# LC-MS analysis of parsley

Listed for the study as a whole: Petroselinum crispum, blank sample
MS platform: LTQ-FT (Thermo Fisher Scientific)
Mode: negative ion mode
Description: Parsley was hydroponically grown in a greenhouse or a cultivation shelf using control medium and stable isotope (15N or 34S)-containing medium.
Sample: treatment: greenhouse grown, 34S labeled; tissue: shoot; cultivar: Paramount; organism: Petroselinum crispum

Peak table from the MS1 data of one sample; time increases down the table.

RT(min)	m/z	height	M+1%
45.68	345.1559	1.5e5	13
45.72	433.1723	2.4e5	22
45.72	1275.4217	1.6e5	61
45.72	633.2400	1.5e5	26
45.77	843.2561	3.7e6	42
45.77	695.1457	2.7e5	35
45.77	1255.3574	2.3e5	52
45.81	823.1943	4.7e6	41
45.81	411.0938	3.6e6	21
45.81	367.1038	3.3e6	19
45.81	901.2988	2.7e6	45
45.81	665.1363	3.6e5	32
45.81	615.1933	3.4e5	29
45.81	1107.2474	2.4e5	-
45.81	1077.2355	2.3e5	-
45.81	1313.3988	2.2e5	52
45.81	1165.2892	2.1e5	-
45.81	621.1464	1.5e5	-
45.81	1223.2943	1.4e5	63
45.86	469.1353	1.4e7	24
45.86	881.2349	1.1e7	42
45.86	1293.3366	3.1e5	73
45.86	1351.3792	2.7e5	56
45.86	1135.2759	2.2e5	-
45.90	939.2770	7.8e6	45
45.95	887.3187	1.6e5	35
46.00	1033.2814	2.9e6	52
46.00	975.2403	2.9e6	50
46.00	1362.8597	3.1e5	-
46.00	1333.8366	2.8e5	-
46.00	1051.2621	2.3e5	104
46.00	1363.3602	2.3e5	-
46.00	1080.2821	2.1e5	101
46.04	1334.3407	1.7e5	35
46.20	995.3018	1.4e6	48
46.20	863.3159	1.6e5	-
46.28	1127.2864	3.3e6	62
46.28	1409.3605	6.0e5	146
46.28	1173.2896	4.4e5	60
46.33	563.1405	8.3e6	29
